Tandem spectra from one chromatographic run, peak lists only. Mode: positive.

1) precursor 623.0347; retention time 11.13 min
Peak m/z,relative abundance
393.9670,15
413.9682,17
415.9696,17
455.9809,16
475.9923,45
540.0035,100
541.0124,19
558.0154,12
558.0416,13
623.0338,98

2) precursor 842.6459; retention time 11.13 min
Peak m/z,relative abundance
107.9648,14
162.8950,14
207.0479,18
221.9823,14
250.0060,19
603.4261,20
624.5494,17
840.4791,19
840.6345,30
842.6469,100

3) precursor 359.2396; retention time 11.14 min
Peak m/z,relative abundance
154.9892,11
187.0134,9
275.9566,18
311.0544,5
314.2007,14
329.1735,18
357.1872,16
359.2435,100

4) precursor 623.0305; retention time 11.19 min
Peak m/z,relative abundance
267.9367,12
310.9887,14
393.9691,19
413.9763,28
455.9867,23
475.9926,18
477.9848,33
540.0013,88
558.0071,44
623.0315,100

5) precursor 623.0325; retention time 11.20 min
Peak m/z,relative abundance
393.9676,18
415.9696,14
455.9853,24
475.9971,31
477.9915,23
540.0042,100
541.0069,13
558.0096,28
621.4339,14
623.0331,87

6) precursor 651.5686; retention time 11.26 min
Peak m/z,relative abundance
115.0845,100
116.0913,15
237.2203,20
306.2834,17
333.2909,30
351.2983,61
352.2806,39
369.3083,54
370.3163,18
651.5745,30

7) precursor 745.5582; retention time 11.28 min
Peak m/z,relative abundance
172.0291,16
189.0416,18
330.2492,15
361.0082,16
409.1959,14
523.3116,14
675.2668,15
725.4858,35
743.5320,41
745.5538,100

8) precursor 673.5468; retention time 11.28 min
Peak m/z,relative abundance
135.1120,14
137.0652,44
174.0446,13
391.2857,17
559.4603,13
605.0813,16
613.5145,13
669.9143,13
671.5170,30
673.5402,100

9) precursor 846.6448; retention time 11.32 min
Peak m/z,relative abundance
147.0620,10
226.9595,19
301.0099,10
369.1158,11
438.2939,10
632.2724,11
643.5004,10
844.4649,12
844.6398,13
846.6426,100

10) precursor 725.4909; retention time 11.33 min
Peak m/z,relative abundance
106.9463,63
121.0032,73
121.1032,68
164.0020,67
293.1392,67
342.2053,72
439.2867,64
467.8040,72
655.0254,66
685.4174,100

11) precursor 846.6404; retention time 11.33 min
Peak m/z,relative abundance
226.9627,11
236.9284,10
465.1298,10
558.3520,10
695.5289,10
726.1745,16
734.5309,10
843.5900,13
844.0610,13
846.6375,100

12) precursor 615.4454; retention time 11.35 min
Peak m/z,relative abundance
112.0814,14
176.0660,12
222.9715,11
226.9174,14
463.2036,10
495.9984,9
548.2633,11
572.4402,10
612.4077,12
615.4417,100

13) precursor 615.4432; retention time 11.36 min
Peak m/z,relative abundance
162.0473,24
412.9288,30
413.1192,26
452.9062,29
488.3321,40
546.9742,33
547.9747,27
548.2246,25
575.0358,27
615.4427,100

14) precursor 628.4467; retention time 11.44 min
Peak m/z,relative abundance
115.0905,24
117.9563,12
158.9567,14
221.1833,11
286.9672,11
389.0855,13
549.4137,15
559.5224,12
580.5799,11
628.4547,100

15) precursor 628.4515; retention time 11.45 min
Peak m/z,relative abundance
158.9659,12
276.9417,12
279.1550,14
351.3009,17
369.3109,12
382.9681,14
421.3394,13
493.1099,13
515.7728,15
628.4490,100

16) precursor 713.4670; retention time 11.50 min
Peak m/z,relative abundance
322.1414,6
390.9916,5
471.9842,7
580.9772,8
601.4867,6
625.4653,8
710.6930,5
711.2771,5
711.4542,11
713.4684,100

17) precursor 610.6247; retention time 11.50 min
Peak m/z,relative abundance
158.9598,23
281.2934,19
282.2797,100
299.3097,25
309.3244,28
310.3079,98
311.3123,21
327.3352,70
565.5445,28
608.7607,26

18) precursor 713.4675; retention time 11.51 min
Peak m/z,relative abundance
175.1045,5
277.1910,5
295.0188,6
406.3187,5
454.0786,5
566.3335,5
567.2079,6
710.1123,6
711.4332,16
713.4688,100

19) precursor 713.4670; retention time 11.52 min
Peak m/z,relative abundance
133.9881,5
158.9466,5
215.0172,5
226.9537,5
245.0894,5
351.2042,5
413.2841,8
511.1461,4
583.3518,5
713.4643,100

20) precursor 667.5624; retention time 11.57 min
Peak m/z,relative abundance
96.9582,19
115.0846,100
175.0139,20
254.2478,16
305.3033,22
315.2013,18
369.3038,20
410.8863,16
623.1661,18
667.5548,25

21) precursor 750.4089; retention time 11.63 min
Peak m/z,relative abundance
135.0783,9
580.3591,6
709.0044,5
709.3818,100
710.3854,53
711.3816,39
712.3779,12
713.4376,7
713.4774,9
750.4029,6

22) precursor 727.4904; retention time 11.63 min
Peak m/z,relative abundance
225.0671,16
279.1965,15
454.2766,15
685.4393,23
686.4542,17
725.3765,18
725.5422,28
725.8250,22
725.8625,40
727.4836,100

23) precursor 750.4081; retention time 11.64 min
Peak m/z,relative abundance
295.1695,3
681.3024,3
694.3439,3
709.3802,100
710.2852,3
710.3826,40
711.3828,43
712.3801,16
713.4601,5
713.5108,2

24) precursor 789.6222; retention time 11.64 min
Peak m/z,relative abundance
98.0801,16
292.8678,13
327.0099,17
353.0474,14
491.1673,15
551.1718,15
653.2803,14
709.3942,16
733.4265,16
789.6239,100

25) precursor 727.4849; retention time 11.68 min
Peak m/z,relative abundance
357.2343,7
476.2286,6
590.4439,8
593.0051,9
685.4339,10
724.8233,9
725.4685,15
725.5162,12
725.8384,7
727.4816,100

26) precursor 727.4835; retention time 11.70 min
Peak m/z,relative abundance
107.9680,4
121.1001,4
662.6187,6
663.7101,5
685.4326,5
725.1729,6
725.4726,7
725.5158,5
725.8106,4
727.4849,100

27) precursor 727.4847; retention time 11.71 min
Peak m/z,relative abundance
413.2712,8
592.2650,5
681.4630,6
685.4255,11
689.0057,5
724.8528,7
725.1761,7
725.4848,21
725.5391,8
727.4808,100

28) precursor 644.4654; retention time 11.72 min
Peak m/z,relative abundance
158.9892,14
239.2350,12
372.9698,15
384.3358,13
467.2362,13
562.9029,14
564.0075,15
641.5387,20
642.5666,21
644.4593,100

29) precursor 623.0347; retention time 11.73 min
Peak m/z,relative abundance
269.9377,20
292.9226,20
413.9763,23
455.9896,37
475.9907,42
477.9864,46
540.0089,100
558.0204,58
620.6088,19
623.0406,91

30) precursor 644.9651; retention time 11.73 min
Peak m/z,relative abundance
175.1254,16
218.0821,15
333.1304,15
364.3221,17
364.3499,13
505.3377,16
511.1627,13
523.4522,15
601.0037,15
644.9692,100

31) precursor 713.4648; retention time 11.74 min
Peak m/z,relative abundance
149.0962,3
226.9482,5
257.0240,3
310.9953,3
391.1922,3
439.0413,4
509.2536,4
644.5209,6
645.5224,3
713.4595,100

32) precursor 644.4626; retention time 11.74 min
Peak m/z,relative abundance
291.2043,21
302.9625,18
347.1796,21
351.2895,18
404.2486,15
458.9698,17
577.0134,23
641.4048,24
641.9116,17
644.4628,100

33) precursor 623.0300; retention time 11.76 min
Peak m/z,relative abundance
139.9858,16
391.9694,18
393.9679,46
413.9739,20
455.9745,19
478.0043,32
540.0062,70
558.0162,32
620.3989,18
623.0297,100

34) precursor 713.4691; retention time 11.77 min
Peak m/z,relative abundance
176.0373,7
214.9380,7
237.1509,5
299.0609,7
301.0004,7
319.0481,6
390.9218,6
405.3089,6
691.7914,7
713.4664,100

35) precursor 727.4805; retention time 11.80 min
Peak m/z,relative abundance
517.3579,2
685.4289,3
686.4337,2
724.8400,4
725.1730,3
725.4515,5
725.4926,5
725.5303,3
725.8428,4
727.4804,100

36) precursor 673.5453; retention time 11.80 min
Peak m/z,relative abundance
115.0897,16
137.0681,56
203.0256,18
359.2985,16
395.3285,17
463.0023,17
560.4515,18
560.4931,20
657.5364,34
673.5402,100

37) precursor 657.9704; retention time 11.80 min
Peak m/z,relative abundance
133.0911,16
148.0307,16
223.0910,20
247.2407,15
259.0157,20
293.0266,14
440.9445,19
489.4160,18
516.8442,20
657.9760,100

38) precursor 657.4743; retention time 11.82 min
Peak m/z,relative abundance
112.0704,9
116.0649,13
137.0534,9
249.0455,10
337.1010,14
341.0150,10
382.9987,9
481.7979,10
504.2362,12
657.4758,100

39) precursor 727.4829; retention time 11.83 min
Peak m/z,relative abundance
181.9882,1
266.1425,1
595.0422,1
685.4343,1
686.4377,1
724.8286,2
725.1616,2
725.5081,5
725.8300,4
727.4797,100

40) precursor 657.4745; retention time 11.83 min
Peak m/z,relative abundance
137.0670,11
175.1260,10
375.2607,8
376.9501,8
388.0408,8
450.9648,7
519.0111,8
615.3331,8
654.4928,11
657.4678,100

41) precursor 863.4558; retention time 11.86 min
Peak m/z,relative abundance
217.9440,12
682.8278,12
727.4836,100
727.5902,10
728.4747,42
729.5408,14
775.3649,11
794.0410,11
806.5560,11
841.5930,10

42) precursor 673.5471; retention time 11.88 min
Peak m/z,relative abundance
134.0171,15
137.0653,66
218.9943,15
302.1840,11
346.2113,11
389.0748,14
393.3107,13
509.3022,12
565.2045,12
673.5421,100

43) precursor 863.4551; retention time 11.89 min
Peak m/z,relative abundance
135.1148,11
226.9577,12
240.9798,12
362.9266,9
568.3062,11
726.4539,15
727.4836,100
728.4814,56
777.9693,10
823.0450,10

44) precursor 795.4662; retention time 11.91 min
Peak m/z,relative abundance
191.0151,12
194.9991,18
224.0571,12
427.1933,11
660.3452,13
711.9828,12
727.4771,100
728.4946,22
729.4936,15
741.1700,12

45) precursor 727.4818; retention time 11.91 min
Peak m/z,relative abundance
413.2754,1
641.3656,1
674.3773,1
685.4228,1
686.4392,1
706.5118,1
724.8333,2
725.1671,1
725.4990,5
727.4835,100

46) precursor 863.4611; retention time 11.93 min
Peak m/z,relative abundance
147.0717,7
242.9324,4
483.1073,8
515.0684,6
661.0078,8
691.4828,5
727.4886,100
728.4848,32
729.4939,22
769.1190,5

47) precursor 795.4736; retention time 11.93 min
Peak m/z,relative abundance
107.0479,11
252.9642,13
326.9736,15
353.9164,12
706.3697,15
711.8232,18
727.4706,100
728.4867,46
728.6106,14
793.4994,22

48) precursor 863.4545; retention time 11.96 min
Peak m/z,relative abundance
191.1355,10
324.1752,9
472.8007,11
727.4050,10
727.4848,100
728.4948,45
729.5272,13
747.5232,8
860.5920,17
861.2305,8

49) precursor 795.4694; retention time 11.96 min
Peak m/z,relative abundance
214.9909,7
507.2408,6
657.5463,6
726.4606,6
727.4846,100
728.4855,34
729.4883,10
729.5769,6
793.5014,10
793.5837,7

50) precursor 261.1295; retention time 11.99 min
Peak m/z,relative abundance
158.0041,8
161.1007,11
179.1045,5
186.0413,4
190.0970,7
261.1310,100

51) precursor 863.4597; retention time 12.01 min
Peak m/z,relative abundance
364.1073,7
463.1966,6
583.5585,5
725.5223,6
727.4796,100
728.4017,6
728.4929,25
728.5844,6
729.4863,12
794.4929,6

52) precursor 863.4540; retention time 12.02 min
Peak m/z,relative abundance
106.0615,6
279.0230,5
291.1972,5
391.1984,5
562.2263,5
600.5208,6
727.4855,100
728.4883,55
729.4832,16
843.2356,9

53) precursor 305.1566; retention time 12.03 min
Peak m/z,relative abundance
305.1543,100
305.2955,9

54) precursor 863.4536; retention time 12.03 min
Peak m/z,relative abundance
371.2151,7
391.2054,7
707.0041,7
727.4755,100
728.4826,69
728.6072,8
729.4881,10
794.9645,7
859.0903,7
861.6044,11

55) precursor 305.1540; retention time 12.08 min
Peak m/z,relative abundance
198.0883,10
206.2021,10
212.2354,9
214.9763,13
263.1125,6
302.8245,5
305.1540,100

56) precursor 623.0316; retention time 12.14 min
Peak m/z,relative abundance
351.9494,11
393.9726,18
413.9856,22
455.9903,21
475.9928,13
477.9865,32
540.0058,85
541.0219,15
558.0169,17
623.0326,100

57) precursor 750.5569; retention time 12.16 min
Peak m/z,relative abundance
188.9736,11
327.0764,19
413.2787,14
453.2215,41
577.5120,11
579.3452,37
580.3602,14
705.4952,100
706.4877,17
707.4917,16

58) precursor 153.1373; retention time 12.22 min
Peak m/z,relative abundance
95.0713,10
96.0792,11
98.0736,10
110.0941,9
126.1089,7
126.1255,8
135.0902,10
138.1171,11
151.1180,6
153.1364,100

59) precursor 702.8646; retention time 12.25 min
Peak m/z,relative abundance
137.0664,5
158.9620,27
226.9516,100
294.9381,11
315.9501,5
362.9261,11
430.9113,10
431.9152,4
681.4064,5
684.3941,5

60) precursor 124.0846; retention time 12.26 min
Peak m/z,relative abundance
105.7849,13
124.0852,100

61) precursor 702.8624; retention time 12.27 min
Peak m/z,relative abundance
137.0692,13
158.9624,30
216.9200,11
226.9494,100
327.0780,11
362.9264,12
453.1964,10
563.5037,15
565.5000,11
579.3754,8

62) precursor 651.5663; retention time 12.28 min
Peak m/z,relative abundance
115.0853,81
116.0696,42
133.0911,22
237.2210,23
324.2448,24
351.2975,100
352.2785,97
353.2836,22
369.3100,93
651.5595,55

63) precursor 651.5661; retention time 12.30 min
Peak m/z,relative abundance
115.0858,61
141.0645,22
237.2200,53
265.2481,27
333.2859,19
351.2990,100
352.2856,37
369.3056,50
387.3260,41
651.5667,20

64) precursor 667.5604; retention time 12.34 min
Peak m/z,relative abundance
115.0842,10
151.9847,7
192.0067,6
352.2846,11
369.3046,12
370.3107,6
604.8503,5
622.0278,100
623.0350,16
664.3428,5

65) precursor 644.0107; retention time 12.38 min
Peak m/z,relative abundance
203.8698,12
240.8274,18
309.7863,13
318.8663,12
323.2673,12
521.6677,12
547.5912,12
569.6421,16
583.6420,14
644.0105,100

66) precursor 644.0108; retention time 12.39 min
Peak m/z,relative abundance
115.9659,10
134.0975,8
195.0596,8
288.8789,12
395.0104,8
501.6677,7
515.6653,7
525.8277,8
544.4389,7
644.0081,100

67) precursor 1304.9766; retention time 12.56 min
Peak m/z,relative abundance
230.8854,10
255.9137,8
683.9534,21
701.9617,100
702.9672,15
703.9660,47
711.9584,56
712.9730,11
713.9471,19
1304.9948,23

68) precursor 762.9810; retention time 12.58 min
Peak m/z,relative abundance
455.9864,13
502.0296,16
540.0059,36
602.0262,58
675.9641,12
677.9624,76
678.9614,23
695.9738,19
721.9584,100
739.9634,31

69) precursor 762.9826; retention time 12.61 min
Peak m/z,relative abundance
540.0122,32
602.0262,41
603.0257,25
622.0347,15
677.9612,100
678.9665,24
695.9728,42
705.9797,17
721.9612,89
739.9603,23

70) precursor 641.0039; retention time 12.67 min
Peak m/z,relative abundance
192.9041,27
355.4336,48
445.7702,30
518.8505,30
532.3268,28
537.6915,33
582.0236,28
602.0349,100
616.6162,28
641.0055,32

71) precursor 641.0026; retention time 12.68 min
Peak m/z,relative abundance
179.9031,39
291.7899,33
320.3248,49
329.7751,34
434.2893,41
445.7354,53
582.0113,36
602.0213,100
603.0095,51
617.9876,38

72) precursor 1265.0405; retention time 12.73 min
Peak m/z,relative abundance
310.7497,6
469.7903,5
622.0239,17
623.0267,8
642.6751,6
644.0082,100
644.0710,6
645.0054,11
746.0159,5
907.6061,5

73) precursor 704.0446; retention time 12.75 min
Peak m/z,relative abundance
269.3065,16
482.6744,17
491.9901,15
540.0067,19
602.0287,21
622.0566,19
623.0353,14
644.0130,100
645.0275,29
653.0062,21

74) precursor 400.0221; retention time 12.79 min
Peak m/z,relative abundance
113.9613,12
115.9569,100
131.9731,22
133.9684,27
206.9664,10
295.9817,10
316.9841,11
331.9504,13
333.9482,11
395.9639,11

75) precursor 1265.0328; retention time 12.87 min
Peak m/z,relative abundance
610.6162,7
613.6176,9
622.0252,18
644.0075,100
645.0152,14
705.9896,9
732.9387,7
782.8193,7
843.0138,7
987.6478,9

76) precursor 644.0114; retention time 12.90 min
Peak m/z,relative abundance
277.9852,14
291.9052,10
329.9716,10
389.7514,9
424.2807,13
582.0280,14
602.0237,24
603.0498,16
641.0216,10
644.0139,100

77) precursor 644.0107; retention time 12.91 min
Peak m/z,relative abundance
188.9147,20
209.9657,21
238.9164,17
393.9636,12
398.7733,13
518.0029,18
602.0220,71
603.0385,26
639.9927,12
644.0060,100

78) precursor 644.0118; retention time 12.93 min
Peak m/z,relative abundance
290.9309,8
473.0454,9
538.0165,11
563.0582,12
565.8799,11
602.0267,52
619.9730,12
622.0356,10
637.9721,10
644.0128,100

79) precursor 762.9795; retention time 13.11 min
Peak m/z,relative abundance
572.0494,11
602.0196,44
675.9665,13
677.9576,100
678.9611,14
695.9626,47
721.9553,87
722.9335,11
739.9635,16
740.9722,12

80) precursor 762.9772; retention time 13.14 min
Peak m/z,relative abundance
415.9745,15
540.0007,37
602.0184,49
675.9666,21
677.9671,100
695.9730,30
721.9518,46
722.9401,13
722.9869,15
739.9603,31

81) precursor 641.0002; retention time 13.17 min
Peak m/z,relative abundance
274.9377,11
372.9498,8
472.7455,11
477.1107,8
531.0172,12
536.3102,9
602.0280,100
603.0295,11
623.0121,10
641.0030,11

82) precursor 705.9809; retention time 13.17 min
Peak m/z,relative abundance
188.0191,12
402.8027,16
602.0237,38
622.0327,23
644.0059,100
646.0067,21
659.9869,13
665.9584,13
685.9725,18
705.9843,47

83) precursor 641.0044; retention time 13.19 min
Peak m/z,relative abundance
503.7975,8
518.9973,13
532.8400,8
540.0175,9
541.0065,11
582.0047,11
602.0226,100
614.7311,11
631.0092,11
640.9996,12

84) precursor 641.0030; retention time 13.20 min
Peak m/z,relative abundance
138.9965,12
310.9861,15
367.8521,15
538.0007,15
540.9857,9
575.9651,13
602.0191,100
603.0511,18
626.1416,10
641.0020,35

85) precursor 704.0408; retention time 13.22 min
Peak m/z,relative abundance
494.8167,8
597.9476,12
602.0150,29
602.0657,9
622.0441,11
644.0121,100
644.9970,15
659.9893,12
665.9175,10
679.0130,7

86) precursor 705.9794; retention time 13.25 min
Peak m/z,relative abundance
163.1543,17
477.9913,12
508.7172,16
575.9647,15
602.0301,24
622.0341,15
644.0139,90
644.9309,14
691.9913,17
705.9866,100

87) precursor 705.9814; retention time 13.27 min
Peak m/z,relative abundance
305.1006,11
398.8281,12
475.9701,12
552.6440,15
602.0067,52
602.9932,14
622.0270,20
644.0043,100
645.8320,12
685.9695,27

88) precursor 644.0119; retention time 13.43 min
Peak m/z,relative abundance
248.9782,12
310.9939,9
371.9694,7
415.9229,12
496.8540,7
602.0240,47
603.0419,8
622.0606,10
641.0181,10
644.0092,100

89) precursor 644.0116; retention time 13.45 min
Peak m/z,relative abundance
379.0079,16
430.4712,19
455.9994,17
518.0018,30
539.9936,19
559.0354,16
582.0175,21
602.0206,84
619.9068,23
644.0067,100

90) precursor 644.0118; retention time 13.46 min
Peak m/z,relative abundance
123.9953,13
269.9338,15
309.9414,17
428.7935,14
542.0054,26
582.0132,17
602.0195,52
622.0278,26
639.9990,30
644.0078,100

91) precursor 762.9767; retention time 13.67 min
Peak m/z,relative abundance
140.0667,30
540.0038,33
602.0247,29
622.0373,23
677.9576,100
695.9786,62
705.9600,39
719.9456,23
721.9543,50
722.9493,33

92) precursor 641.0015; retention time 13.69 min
Peak m/z,relative abundance
437.1336,13
443.1516,11
455.9781,10
488.1088,12
505.8498,15
601.9673,22
602.0235,100
603.0312,11
625.0349,12
639.3370,14

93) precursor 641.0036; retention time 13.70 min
Peak m/z,relative abundance
415.0302,10
540.0139,16
562.0153,8
601.9749,9
602.0192,100
603.0253,17
615.6340,8
619.9672,12
630.9960,9
640.9997,31

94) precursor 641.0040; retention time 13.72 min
Peak m/z,relative abundance
300.9881,10
318.9807,7
412.9691,8
539.9689,9
582.0150,11
601.7318,11
602.0219,100
603.0391,16
619.9741,10
641.0063,22

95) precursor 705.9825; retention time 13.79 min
Peak m/z,relative abundance
293.9859,20
433.2153,15
516.8299,18
573.9563,12
582.0217,33
602.0202,59
603.0208,20
644.0076,100
685.9675,24
705.9858,73

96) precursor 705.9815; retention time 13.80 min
Peak m/z,relative abundance
597.4346,22
602.0267,82
603.0148,18
603.0485,30
622.0296,19
644.0209,100
645.0228,23
657.9853,18
685.9935,19
705.9865,47

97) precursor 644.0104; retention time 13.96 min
Peak m/z,relative abundance
269.9363,9
318.9997,12
455.9758,8
522.0049,9
538.0392,7
582.0182,12
602.0133,56
603.0268,8
639.9606,7
644.0148,100

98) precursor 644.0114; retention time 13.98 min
Peak m/z,relative abundance
274.9323,12
310.9545,13
352.0236,11
456.9741,10
598.0180,15
602.0153,78
603.0123,12
604.0209,11
637.9792,12
644.0049,100

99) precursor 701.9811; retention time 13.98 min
Peak m/z,relative abundance
225.9764,19
306.9199,14
331.2119,15
389.0456,14
407.8505,17
434.3898,15
602.0173,31
644.0144,100
645.1614,15
685.9761,14

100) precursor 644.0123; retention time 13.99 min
Peak m/z,relative abundance
282.8867,10
292.9209,10
454.0030,11
582.0074,21
583.0082,11
602.0280,82
603.0464,10
619.9827,16
638.9719,14
644.0119,100

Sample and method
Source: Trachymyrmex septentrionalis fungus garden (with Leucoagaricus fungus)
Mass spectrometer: maXis
Run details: method: UPLC C18 reversed phase, maXis Q-TOF, ESI positive; latitude and longitude as deposited: 34.39 N, 79.00 W; extract: dichloromethane-methanol 2:1; setting: North Carolina (colony collection site); material: fungus garden; health: healthy
Title: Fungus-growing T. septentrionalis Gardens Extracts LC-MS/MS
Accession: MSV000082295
